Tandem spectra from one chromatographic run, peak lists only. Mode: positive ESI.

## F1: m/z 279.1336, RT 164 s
122.0603: 3 / 122.0714: 6 / 124.0758: 3 / 137.0963: 3 / 145.1016: 4 / 161.0963: 3 / 165.1138: 6 / 173.0954: 4
187.1117: 4 / 216.1022: 4 / 217.1339: 3 / 233.1288: 5 / 234.1127: 3 / 235.1441: 3 / 243.1148: 4 / 244.0971: 3
247.1078: 4 / 261.0868: 4 / 261.1233: 21 / 261.1612: 6 / 262.1070: 5 / 279.1372: 100

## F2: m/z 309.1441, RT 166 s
124.0758: 6 / 133.1011: 4 / 145.1010: 4 / 173.0960: 4 / 175.0750: 4 / 189.0899: 4 / 203.1064: 5 / 217.0852: 5
245.1213: 4 / 245.1255: 4 / 246.1129: 6 / 247.1448: 6 / 263.0985: 5 / 263.1404: 6 / 264.1234: 5 / 265.1548: 5
273.1219: 8 / 274.1075: 6 / 291.0963: 9 / 291.1335: 33 / 292.1183: 12 / 309.1446: 100

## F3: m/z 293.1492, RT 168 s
122.0600: 3 / 123.0797: 2 / 124.0759: 3 / 159.1169: 2 / 167.0816: 4 / 173.0964: 2 / 187.1118: 2 / 201.0904: 3
206.1180: 12 / 230.1179: 2 / 231.1129: 2 / 231.1497: 2 / 247.1070: 3 / 247.1452: 8 / 249.1228: 2 / 249.1606: 2
261.1261: 2 / 265.1556: 4 / 275.1018: 7 / 275.1387: 17 / 276.1225: 2 / 293.1502: 100

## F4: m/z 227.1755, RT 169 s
83.0857: 5 / 100.1122: 100 / 209.1651: 31 / 227.1757: 46

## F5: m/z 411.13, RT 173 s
173.0964: 27 / 215.1072: 25 / 239.1073: 29 / 241.0858: 25 / 255.1013: 37 / 257.1153: 26 / 259.0964: 24 / 283.0960: 34
287.0928: 26 / 301.1074: 58 / 319.1197: 25 / 329.1035: 52 / 329.1391: 25 / 333.0992: 25 / 347.1162: 69 / 357.0951: 27
365.1275: 44 / 375.1077: 61 / 375.1488: 24 / 393.1219: 100 / 393.1654: 37 / 411.1328: 88

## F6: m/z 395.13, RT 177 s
201.0906: 21 / 215.1073: 24 / 227.1070: 21 / 229.0862: 21 / 239.1079: 27 / 241.0862: 21 / 241.1222: 24 / 257.1175: 25
267.1013: 25 / 271.0950: 29 / 285.1128: 35 / 295.0956: 21 / 303.1248: 32 / 313.1074: 48 / 331.0818: 21 / 331.1205: 70
349.1337: 50 / 359.1154: 45 / 359.1609: 25 / 377.0883: 23 / 377.1286: 100 / 377.1700: 25

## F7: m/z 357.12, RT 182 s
159.0809: 48 / 161.0964: 40 / 163.0757: 38 / 177.0906: 45 / 189.0914: 47 / 201.0906: 49 / 203.1067: 51 / 205.0860: 51
219.1017: 45 / 229.0865: 61 / 231.1019: 47 / 233.0806: 47 / 247.0965: 69 / 257.0811: 37 / 265.1082: 40 / 271.1658: 40
275.0916: 89 / 293.1030: 100 / 303.0869: 37 / 311.1095: 46 / 321.0981: 79 / 339.1104: 77

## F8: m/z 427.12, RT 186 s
201.0912: 37 / 213.0912: 38 / 227.1073: 45 / 241.0860: 37 / 243.1017: 36 / 257.0813: 37 / 257.1171: 36 / 271.0966: 43
273.1120: 39 / 299.0906: 46 / 317.1022: 58 / 327.1223: 49 / 335.1130: 40 / 345.0986: 50 / 345.1319: 46 / 363.1059: 100
363.1464: 36 / 381.1184: 53 / 391.0966: 85 / 391.1515: 47 / 409.1057: 69 / 409.1658: 50

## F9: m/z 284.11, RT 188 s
107.0855: 13 / 151.0755: 7 / 192.1020: 24 / 220.0620: 4 / 220.0974: 10 / 238.1076: 23 / 266.1023: 100 / 266.1481: 11
284.1129: 37

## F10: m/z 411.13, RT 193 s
189.0911: 29 / 211.1118: 30 / 213.0914: 32 / 227.1066: 42 / 241.0858: 29 / 255.1024: 35 / 257.1184: 36 / 273.1118: 35
283.0959: 42 / 301.1072: 66 / 311.1278: 35 / 319.1194: 42 / 329.1032: 69 / 329.1391: 35 / 347.1146: 94 / 347.1554: 38
357.1382: 31 / 365.1275: 54 / 375.1041: 69 / 375.1470: 43 / 393.1174: 100 / 393.1632: 52

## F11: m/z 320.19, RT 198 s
151.0759: 1 / 176.1435: 9 / 190.1597: 1 / 220.1337: 2 / 239.0914: 1 / 246.1129: 1 / 256.1364: 1 / 258.1506: 1
274.1123: 2 / 274.1459: 1 / 275.1389: 1 / 284.0932: 1 / 284.1310: 1 / 285.0972: 1 / 302.0664: 1 / 302.1057: 2
302.1418: 3 / 302.1758: 3 / 303.1012: 1 / 303.1345: 1 / 303.1690: 1 / 320.1861: 100

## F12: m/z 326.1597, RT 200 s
88.0395: 17 / 94.0653: 11 / 95.0857: 11 / 126.0551: 6 / 140.0708: 10 / 145.1011: 5 / 166.0865: 9 / 186.0768: 6
212.0919: 15 / 216.1385: 9 / 234.1134: 5 / 234.1496: 9 / 262.1082: 7 / 262.1443: 11 / 280.1196: 8 / 280.1543: 96
290.1036: 7 / 290.1396: 5 / 308.0763: 5 / 308.1136: 16 / 308.1495: 22 / 326.1604: 100

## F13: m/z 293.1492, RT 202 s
124.0759: 4 / 138.0554: 8 / 138.0914: 11 / 145.1014: 4 / 150.0916: 14 / 159.1173: 5 / 162.0919: 5 / 173.0957: 4
187.1116: 4 / 201.0909: 5 / 202.1231: 5 / 230.1178: 7 / 233.1308: 12 / 234.1127: 5 / 247.0981: 5 / 247.1432: 7
248.1283: 5 / 258.1124: 18 / 275.1012: 6 / 275.1386: 37 / 276.1229: 23 / 293.1499: 100

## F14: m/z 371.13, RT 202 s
175.1124: 45 / 189.0915: 42 / 191.1068: 37 / 199.1119: 39 / 201.0913: 47 / 215.1068: 55 / 219.1009: 37 / 243.1026: 67
245.1163: 43 / 247.0964: 64 / 261.0800: 38 / 261.1108: 89 / 271.0966: 54 / 275.0923: 37 / 289.1076: 100 / 293.1021: 38
307.0813: 43 / 307.1187: 96 / 317.1026: 59 / 325.1292: 44 / 335.1134: 92 / 353.1240: 77

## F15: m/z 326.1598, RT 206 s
88.0395: 21 / 94.0653: 9 / 95.0856: 11 / 126.0551: 5 / 140.0708: 10 / 166.0865: 5 / 186.0764: 6 / 212.0921: 4
216.1386: 6 / 234.1492: 8 / 262.1438: 6 / 280.1543: 94 / 308.1493: 8 / 326.1602: 100

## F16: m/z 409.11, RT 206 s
227.1062: 29 / 253.1223: 24 / 255.1010: 24 / 257.1172: 26 / 271.0964: 25 / 271.1325: 26 / 281.1183: 25 / 285.1128: 30
299.0919: 26 / 299.1278: 37 / 317.1366: 28 / 327.1233: 52 / 345.0984: 36 / 345.1360: 63 / 355.1194: 31 / 363.1062: 29
363.1487: 38 / 373.0854: 25 / 373.1324: 71 / 391.1049: 29 / 391.1472: 100 / 409.1115: 68

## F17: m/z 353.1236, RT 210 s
159.0810: 41 / 161.0965: 40 / 173.0964: 41 / 175.0755: 39 / 185.0966: 51 / 189.0910: 52 / 203.1071: 54 / 217.0869: 53
217.1225: 42 / 227.1074: 55 / 231.1012: 45 / 245.0809: 49 / 245.1175: 67 / 255.1015: 42 / 273.1124: 100 / 291.0866: 56
291.1239: 93 / 301.1082: 47 / 309.1361: 53 / 319.1196: 91 / 337.0921: 52 / 337.1337: 100

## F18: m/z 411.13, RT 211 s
173.0965: 39 / 199.1116: 40 / 213.0913: 40 / 227.1077: 50 / 231.1017: 38 / 241.1221: 47 / 255.1021: 53 / 257.1176: 45
273.1129: 44 / 283.0966: 53 / 301.1076: 70 / 311.1277: 36 / 319.1187: 53 / 329.1022: 75 / 329.1396: 67 / 347.1140: 100
347.1522: 51 / 365.1248: 61 / 375.1040: 77 / 375.1529: 56 / 393.1219: 85 / 393.1620: 75

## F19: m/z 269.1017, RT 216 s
83.0495: 5 / 107.0857: 5 / 111.0441: 6 / 133.1015: 10 / 135.0804: 5 / 137.0598: 8 / 149.0965: 11 / 153.0912: 7
159.0805: 6 / 161.0963: 7 / 163.0753: 6 / 166.1230: 7 / 177.0911: 28 / 195.1014: 18 / 205.0862: 39 / 205.1208: 6
206.1181: 7 / 223.0967: 100 / 224.1287: 6 / 251.1389: 7 / 252.1228: 19 / 269.1024: 37

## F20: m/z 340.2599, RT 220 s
96.0809: 19 / 113.1074: 9 / 114.0915: 22 / 209.1652: 50 / 226.1918: 6 / 227.1758: 22 / 322.1296: 6 / 322.2491: 100
340.2595: 90

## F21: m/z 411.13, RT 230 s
227.1070: 47 / 229.1227: 44 / 241.1225: 46 / 257.1176: 45 / 259.0967: 41 / 273.1124: 42 / 283.1325: 52 / 301.1072: 57
301.1431: 48 / 311.1278: 45 / 319.1184: 49 / 329.1019: 68 / 329.1391: 72 / 347.1131: 100 / 347.1512: 64 / 357.1354: 47
365.1208: 48 / 375.1008: 61 / 375.1511: 73 / 393.1208: 70 / 393.1681: 54 / 411.1287: 93

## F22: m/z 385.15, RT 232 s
187.1120: 39 / 189.0912: 37 / 201.0909: 36 / 203.1066: 40 / 215.1071: 51 / 229.1221: 44 / 243.1014: 47 / 257.1178: 51
261.1125: 47 / 275.0921: 42 / 275.1282: 65 / 285.1125: 40 / 303.0864: 39 / 303.1226: 94 / 321.0970: 70 / 321.1340: 72
322.2483: 44 / 331.1176: 53 / 340.2599: 100 / 349.0918: 39 / 349.1291: 97 / 367.1398: 62

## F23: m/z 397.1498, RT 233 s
187.1122: 34 / 199.1125: 34 / 215.1073: 37 / 227.1069: 44 / 229.1232: 33 / 241.1226: 43 / 245.1170: 43 / 259.0960: 39
269.1173: 55 / 273.1124: 56 / 287.1282: 69 / 297.1121: 47 / 305.1396: 38 / 315.1230: 89 / 319.1187: 38 / 333.0969: 52
333.1346: 98 / 343.1189: 59 / 351.1463: 44 / 361.1303: 100 / 379.1427: 95 / 397.1532: 70

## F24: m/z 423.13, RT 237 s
211.1128: 21 / 225.1281: 20 / 253.1220: 22 / 269.1177: 19 / 285.1119: 27 / 295.1325: 22 / 299.1283: 24 / 313.1066: 29
313.1430: 37 / 331.1183: 26 / 341.1020: 29 / 341.1389: 35 / 359.1109: 41 / 359.1518: 37 / 369.1341: 26 / 377.1200: 30
377.1707: 23 / 387.1069: 21 / 387.1472: 48 / 405.1202: 57 / 405.1663: 54 / 423.1273: 100

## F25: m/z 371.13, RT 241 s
173.0964: 52 / 201.0917: 40 / 203.1068: 37 / 215.1068: 52 / 217.1222: 51 / 219.1019: 55 / 233.1178: 39 / 243.1015: 64
245.1171: 48 / 247.0967: 39 / 261.1124: 83 / 271.0965: 43 / 279.1225: 38 / 289.1069: 100 / 289.1431: 46 / 307.1178: 97
317.1019: 40 / 317.1389: 45 / 325.1302: 50 / 335.1132: 90 / 335.1494: 44 / 353.1204: 75

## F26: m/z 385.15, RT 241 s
109.0650: 38 / 161.0958: 39 / 175.0759: 37 / 187.1125: 41 / 189.0916: 54 / 201.0910: 40 / 215.1073: 58 / 229.1225: 52
243.1026: 39 / 247.0973: 38 / 257.1174: 67 / 259.1320: 41 / 261.1115: 47 / 275.1275: 65 / 285.1120: 69 / 303.1223: 100
321.0972: 49 / 321.1341: 92 / 331.1174: 63 / 339.1433: 36 / 349.1289: 84 / 367.1399: 77

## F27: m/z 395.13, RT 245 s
211.1120: 25 / 215.1074: 28 / 229.1224: 26 / 241.1227: 32 / 243.1016: 31 / 257.1170: 32 / 271.1308: 25 / 285.1123: 53
285.1482: 25 / 287.1282: 28 / 303.1232: 37 / 313.1071: 46 / 313.1436: 45 / 331.1184: 76 / 331.1557: 35 / 341.1396: 25
349.1301: 48 / 359.1138: 42 / 359.1515: 50 / 377.1253: 69 / 377.1647: 46 / 395.1341: 100

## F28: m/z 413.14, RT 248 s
199.1117: 50 / 201.0910: 41 / 215.1075: 58 / 229.1231: 40 / 231.1010: 41 / 241.1223: 49 / 243.1014: 48 / 257.1179: 45
285.1122: 70 / 287.1266: 49 / 289.1076: 43 / 303.1228: 85 / 313.1070: 57 / 313.1428: 42 / 331.1176: 96 / 331.1547: 61
349.1297: 100 / 359.1106: 48 / 367.1393: 41 / 377.1205: 93 / 377.1665: 43 / 395.1320: 87

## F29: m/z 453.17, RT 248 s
109.0650: 40 / 157.1014: 39 / 283.0963: 39 / 283.1317: 45 / 297.1113: 44 / 311.1271: 46 / 315.1237: 41 / 325.1441: 53
329.1397: 47 / 343.1189: 58 / 343.1505: 50 / 353.1400: 49 / 371.1103: 62 / 371.1512: 65 / 389.1243: 58 / 389.1678: 83
399.1460: 63 / 407.1347: 40 / 417.1601: 100 / 435.1288: 67 / 435.1781: 67 / 447.3432: 53

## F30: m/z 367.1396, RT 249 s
171.1171: 38 / 173.0958: 41 / 203.1065: 45 / 217.1225: 40 / 227.1072: 44 / 231.1017: 45 / 241.1230: 48 / 245.1167: 47
259.0953: 42 / 259.1329: 55 / 277.1075: 46 / 287.0918: 42 / 287.1279: 100 / 305.1019: 82 / 305.1385: 93 / 315.1224: 49
323.1147: 40 / 323.1512: 38 / 333.0973: 40 / 333.1338: 88 / 351.1076: 47 / 351.1460: 88

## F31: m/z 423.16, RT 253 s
225.1270: 35 / 227.1072: 35 / 253.1223: 41 / 257.1181: 39 / 267.1390: 36 / 271.1331: 35 / 281.1166: 33 / 285.1122: 35
295.1333: 33 / 299.1284: 39 / 313.1078: 46 / 313.1435: 55 / 331.1186: 42 / 341.1390: 74 / 359.1131: 47 / 359.1505: 82
369.1351: 39 / 377.1167: 39 / 377.1656: 44 / 387.1462: 79 / 405.1184: 64 / 405.1631: 100

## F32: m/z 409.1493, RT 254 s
173.0960: 18 / 185.0960: 22 / 215.1066: 21 / 229.1226: 18 / 241.1232: 22 / 253.1230: 24 / 255.1382: 23 / 257.1170: 24
271.1319: 23 / 281.1166: 23 / 285.1118: 27 / 299.1274: 36 / 303.1227: 19 / 309.1111: 19 / 317.1385: 27 / 327.1225: 52
345.1340: 63 / 345.1720: 20 / 363.1436: 38 / 373.1262: 38 / 391.1381: 69 / 409.1500: 100

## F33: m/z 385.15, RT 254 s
173.0959: 44 / 187.1115: 38 / 189.0912: 41 / 203.1071: 47 / 215.1074: 48 / 217.1226: 34 / 229.1225: 40 / 233.1176: 40
243.1025: 44 / 257.1166: 47 / 259.1337: 37 / 261.1122: 48 / 275.0925: 34 / 275.1282: 64 / 285.1123: 53 / 303.1225: 100
307.1154: 34 / 321.1339: 93 / 331.1181: 54 / 339.1458: 41 / 349.1289: 90 / 367.1392: 54

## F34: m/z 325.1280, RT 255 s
119.0857: 32 / 145.1015: 33 / 171.1174: 30 / 173.0966: 40 / 175.1116: 32 / 177.0916: 33 / 187.1120: 35 / 189.1274: 29
191.1070: 34 / 201.0911: 35 / 215.1072: 65 / 217.1232: 40 / 219.1014: 55 / 233.1173: 68 / 243.1020: 50 / 261.1126: 100
279.1234: 64 / 289.1075: 50 / 289.1441: 34 / 307.1188: 90 / 307.1573: 53 / 325.1291: 77

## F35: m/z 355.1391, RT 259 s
145.1014: 30 / 159.1174: 36 / 161.0967: 37 / 173.0964: 35 / 175.1118: 34 / 187.1120: 33 / 189.0909: 44 / 199.1120: 34
201.1274: 35 / 203.1069: 48 / 217.1224: 42 / 227.1069: 40 / 229.1227: 35 / 231.1020: 51 / 245.1174: 70 / 263.1277: 32
273.1122: 83 / 291.1229: 100 / 301.1073: 39 / 309.1338: 52 / 319.1185: 84 / 337.1293: 90

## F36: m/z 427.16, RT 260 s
109.0650: 37 / 201.0916: 38 / 229.1230: 39 / 241.1234: 40 / 243.1012: 34 / 245.1175: 36 / 257.1176: 47 / 271.1323: 45
285.1120: 34 / 299.1275: 70 / 301.1432: 36 / 303.1227: 44 / 317.1021: 36 / 317.1388: 59 / 327.1226: 81 / 327.1599: 37
345.1346: 100 / 349.1270: 34 / 363.1447: 96 / 373.1266: 57 / 391.1396: 89 / 409.1503: 70

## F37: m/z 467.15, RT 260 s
201.0909: 29 / 241.1224: 28 / 269.1166: 26 / 297.1117: 29 / 311.1237: 28 / 325.1438: 31 / 339.1230: 30 / 357.1345: 48
367.1168: 28 / 367.1548: 33 / 375.1447: 26 / 385.1236: 59 / 385.1735: 38 / 403.1335: 45 / 403.1856: 42 / 413.1218: 25
413.1628: 25 / 421.1514: 29 / 431.1252: 39 / 447.3467: 38 / 449.1367: 67 / 467.1474: 100

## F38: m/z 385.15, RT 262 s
109.0649: 37 / 173.0960: 40 / 187.1120: 47 / 189.0915: 34 / 201.0907: 37 / 203.1071: 39 / 215.1075: 51 / 219.1009: 39
229.1216: 45 / 233.1166: 37 / 257.1179: 70 / 261.1121: 47 / 275.1280: 67 / 285.1119: 55 / 303.1227: 98 / 307.1178: 40
321.0962: 40 / 321.1339: 100 / 331.1176: 59 / 339.1462: 38 / 349.1292: 95 / 367.1400: 86

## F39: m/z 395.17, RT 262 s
215.1076: 40 / 227.1065: 39 / 229.1223: 46 / 241.1226: 47 / 243.1022: 44 / 257.1169: 49 / 271.1315: 47 / 285.1121: 63
285.1481: 49 / 287.1281: 41 / 303.1229: 65 / 313.1067: 62 / 313.1433: 77 / 331.1182: 96 / 331.1551: 83 / 341.1395: 48
349.1293: 66 / 359.1129: 55 / 359.1508: 85 / 377.1243: 100 / 377.1628: 77 / 395.1729: 100

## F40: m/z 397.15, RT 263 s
199.1116: 36 / 215.1080: 33 / 227.1075: 41 / 229.1220: 32 / 231.1020: 30 / 241.1230: 35 / 243.1380: 33 / 245.1174: 35
269.1174: 50 / 271.1329: 32 / 273.1125: 45 / 287.1277: 64 / 297.1115: 34 / 305.1386: 42 / 315.1225: 90 / 315.1586: 33
333.1339: 100 / 343.1182: 47 / 351.1442: 42 / 361.1291: 85 / 379.1383: 96 / 397.1461: 56

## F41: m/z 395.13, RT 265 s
199.1121: 32 / 213.1272: 28 / 215.1067: 34 / 229.1224: 31 / 241.1229: 32 / 243.1014: 29 / 243.1385: 34 / 257.1178: 32
285.1125: 46 / 285.1483: 38 / 303.1235: 36 / 313.1068: 47 / 313.1433: 61 / 331.1178: 64 / 331.1552: 60 / 341.1395: 36
349.1299: 47 / 359.1130: 40 / 359.1503: 53 / 377.1245: 64 / 377.1634: 63 / 395.1324: 100

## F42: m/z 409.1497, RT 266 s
157.1014: 23 / 173.0963: 21 / 229.1225: 26 / 243.1019: 22 / 253.1227: 26 / 255.1380: 21 / 257.1172: 23 / 271.1331: 29
281.1172: 25 / 285.1125: 29 / 299.1277: 44 / 301.1441: 25 / 303.1232: 22 / 317.1394: 34 / 327.1232: 51 / 327.1599: 27
345.1344: 65 / 355.1165: 22 / 363.1455: 47 / 373.1267: 51 / 391.1381: 74 / 409.1501: 100

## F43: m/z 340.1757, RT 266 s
88.0394: 31 / 94.0652: 6 / 95.0856: 26 / 119.0856: 5 / 126.0550: 5 / 155.1066: 7 / 173.0962: 5 / 187.1119: 4
191.1066: 4 / 216.1384: 8 / 262.1445: 7 / 276.1262: 8 / 280.1543: 13 / 294.1361: 7 / 294.1693: 57 / 304.1201: 7
305.1382: 5 / 322.1298: 15 / 322.1658: 10 / 323.1162: 4 / 323.1458: 5 / 340.1762: 100

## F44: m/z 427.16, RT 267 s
163.0758: 33 / 173.0962: 31 / 227.1071: 31 / 229.1225: 41 / 231.1008: 34 / 241.1235: 30 / 245.1173: 34 / 255.1386: 39
257.1187: 45 / 271.1335: 43 / 285.1140: 33 / 299.1287: 63 / 301.1444: 37 / 303.1240: 37 / 317.1396: 61 / 327.1242: 49
331.1166: 31 / 345.1356: 100 / 363.1467: 89 / 373.1274: 72 / 391.1382: 84 / 409.1514: 78

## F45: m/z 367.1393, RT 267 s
171.1169: 30 / 173.0962: 33 / 187.1120: 36 / 201.0907: 29 / 203.1065: 31 / 213.1274: 29 / 215.1070: 46 / 229.1225: 43
243.1011: 35 / 257.1175: 59 / 259.1334: 30 / 275.1281: 47 / 285.1122: 60 / 285.1481: 44 / 303.1226: 96 / 303.1586: 46
321.1338: 60 / 331.1180: 56 / 331.1544: 44 / 349.1296: 97 / 349.1676: 38 / 367.1397: 100

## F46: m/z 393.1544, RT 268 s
195.1171: 15 / 211.1115: 15 / 213.1269: 16 / 215.1078: 15 / 223.1131: 15 / 227.1065: 15 / 241.1221: 19 / 255.1026: 15
255.1370: 19 / 265.1224: 16 / 269.1171: 18 / 283.1325: 37 / 287.1276: 20 / 301.1433: 21 / 311.1275: 34 / 315.1219: 19
329.1388: 57 / 347.1503: 32 / 357.1342: 40 / 375.0991: 15 / 375.1455: 55 / 393.1557: 100

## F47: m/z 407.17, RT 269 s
227.1069: 31 / 241.1219: 23 / 255.1382: 24 / 269.1188: 25 / 271.1332: 21 / 283.1326: 27 / 287.1273: 23 / 297.1124: 26
297.1482: 35 / 315.1227: 37 / 325.1071: 23 / 325.1436: 41 / 329.1394: 23 / 343.1184: 41 / 343.1557: 55 / 361.1259: 36
361.1690: 31 / 371.1070: 25 / 371.1520: 41 / 389.1233: 59 / 389.1644: 64 / 407.1745: 100

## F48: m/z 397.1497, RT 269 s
173.0963: 36 / 199.1120: 36 / 215.1065: 35 / 229.1223: 40 / 241.1231: 45 / 243.1378: 47 / 245.1174: 46 / 269.1175: 50
271.1333: 36 / 273.1121: 49 / 287.1277: 70 / 301.1071: 36 / 305.1381: 45 / 315.1220: 87 / 315.1590: 48 / 333.1340: 100
343.1209: 36 / 343.1545: 38 / 351.1432: 53 / 361.1288: 71 / 361.1663: 36 / 379.1377: 93

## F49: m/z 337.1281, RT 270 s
145.1012: 31 / 171.1171: 33 / 187.1119: 30 / 199.1116: 35 / 203.1070: 38 / 213.1275: 31 / 227.1067: 31 / 229.1223: 30
231.1019: 38 / 231.1377: 31 / 245.1172: 58 / 245.1539: 30 / 255.1374: 31 / 259.1317: 29 / 273.1125: 64 / 273.1484: 53
291.1236: 53 / 301.1076: 32 / 301.1436: 54 / 319.1188: 66 / 319.1556: 73 / 337.1285: 100

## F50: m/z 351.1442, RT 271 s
157.1011: 26 / 171.1170: 30 / 185.0964: 22 / 199.1119: 31 / 213.1277: 26 / 215.1070: 21 / 217.1223: 26 / 227.1070: 29
241.1227: 48 / 243.1380: 24 / 245.1169: 34 / 259.1333: 42 / 269.1172: 38 / 273.1128: 26 / 287.1279: 82 / 287.1640: 23
305.1390: 59 / 315.1229: 40 / 315.1601: 21 / 333.1347: 84 / 333.1728: 22 / 351.1454: 100

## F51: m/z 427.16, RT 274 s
109.0649: 33 / 123.0806: 29 / 173.0965: 34 / 187.1120: 32 / 215.1073: 29 / 227.1075: 29 / 229.1226: 32 / 245.1172: 30
253.1248: 31 / 255.1390: 28 / 257.1176: 40 / 271.1330: 38 / 299.1275: 60 / 303.1221: 43 / 317.1388: 53 / 327.1227: 46
327.1595: 33 / 345.1340: 88 / 363.1432: 100 / 373.1275: 40 / 391.1365: 63 / 409.1500: 68

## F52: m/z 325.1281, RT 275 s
145.1011: 34 / 173.0964: 52 / 175.1120: 37 / 177.0912: 32 / 187.1121: 42 / 191.1069: 38 / 201.0912: 34 / 201.1272: 32
215.1073: 67 / 217.1227: 42 / 219.1015: 56 / 233.1170: 58 / 243.1019: 48 / 243.1383: 32 / 261.1115: 92 / 261.1474: 33
279.1234: 73 / 289.1072: 61 / 289.1435: 45 / 307.1182: 100 / 307.1552: 49 / 325.1285: 88

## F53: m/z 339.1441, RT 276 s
145.1014: 28 / 159.1168: 31 / 161.0963: 26 / 173.0964: 35 / 187.1120: 42 / 191.1067: 26 / 201.1277: 31 / 205.1223: 28
215.1071: 41 / 229.1224: 58 / 231.1380: 27 / 233.1169: 35 / 247.1329: 47 / 257.1171: 53 / 275.1276: 93 / 279.1231: 27
293.1384: 59 / 303.1223: 69 / 303.1584: 35 / 321.0966: 26 / 321.1343: 100 / 339.1455: 67

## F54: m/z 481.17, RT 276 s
95.0491: 32 / 107.0855: 27 / 109.0650: 33 / 123.0806: 27 / 177.0908: 28 / 189.0907: 25 / 201.0912: 29 / 217.0864: 25
283.1328: 27 / 311.1276: 27 / 325.1429: 28 / 343.1549: 24 / 353.1392: 33 / 357.1343: 35 / 371.1491: 38 / 381.1332: 35
399.1414: 62 / 417.1529: 52 / 445.1416: 44 / 447.3479: 37 / 463.1609: 46 / 481.1693: 100

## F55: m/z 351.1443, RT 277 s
157.1015: 23 / 171.1171: 23 / 187.1120: 21 / 199.1120: 29 / 203.1068: 22 / 213.1281: 20 / 217.1222: 23 / 227.1070: 34
231.1380: 21 / 241.1227: 45 / 243.1382: 25 / 245.1161: 30 / 259.1331: 39 / 269.1174: 32 / 273.1128: 21 / 287.1280: 66
305.1389: 52 / 315.1229: 42 / 315.1588: 23 / 333.1341: 73 / 333.1711: 24 / 351.1466: 100

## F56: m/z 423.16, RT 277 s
157.1015: 33 / 211.1119: 33 / 225.1281: 34 / 227.1069: 34 / 229.1227: 35 / 253.1233: 37 / 267.1376: 40 / 271.1325: 44
285.1487: 37 / 295.1324: 39 / 297.1485: 35 / 299.1277: 40 / 313.1429: 65 / 317.1385: 34 / 323.1281: 33 / 341.1389: 92
359.1115: 37 / 359.1500: 84 / 369.1338: 43 / 377.1626: 44 / 387.1433: 80 / 405.1574: 100

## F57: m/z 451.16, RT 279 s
173.0961: 16 / 177.0908: 17 / 199.1118: 16 / 239.1068: 16 / 253.1223: 20 / 281.1169: 18 / 295.1324: 20 / 299.1283: 16
323.1269: 18 / 327.1225: 17 / 341.1395: 28 / 351.1206: 18 / 369.1319: 34 / 369.1725: 20 / 387.1421: 53 / 405.1536: 25
415.1319: 28 / 415.1806: 17 / 433.1450: 43 / 433.1946: 16 / 447.3469: 18 / 451.1562: 100

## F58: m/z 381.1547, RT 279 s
171.1170: 26 / 187.1119: 26 / 203.1067: 25 / 211.1123: 28 / 215.1071: 33 / 225.1277: 25 / 229.1223: 44 / 243.1014: 29
243.1380: 32 / 253.1228: 26 / 257.1173: 41 / 271.1328: 47 / 275.1282: 29 / 289.1434: 41 / 299.1277: 73 / 303.1227: 33
317.1388: 96 / 327.1232: 28 / 335.1501: 44 / 345.1339: 64 / 363.1454: 77 / 381.1555: 100

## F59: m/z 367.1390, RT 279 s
171.1168: 29 / 173.0962: 32 / 213.1278: 27 / 215.1069: 41 / 229.1228: 45 / 243.1017: 34 / 243.1387: 31 / 257.1175: 61
259.1327: 29 / 261.1110: 32 / 275.1280: 47 / 285.1121: 52 / 285.1484: 45 / 289.1069: 30 / 303.1227: 84 / 303.1590: 41
321.1337: 59 / 331.1173: 52 / 331.1544: 53 / 349.1291: 90 / 349.1673: 42 / 367.1382: 100

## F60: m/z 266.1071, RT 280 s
182.0497: 100 / 231.0700: 7 / 248.0963: 17 / 248.1289: 4 / 266.1073: 58

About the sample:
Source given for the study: environmental samples
MS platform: Q Exactive
Sample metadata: latitude and longitude as deposited: 34.85 N, 121.52 W; material: seawater dissolved organic matter; method: C18 reverse phase, positive ESI, Q Exactive; extract: PPL solid-phase extraction, methanol elution
Study: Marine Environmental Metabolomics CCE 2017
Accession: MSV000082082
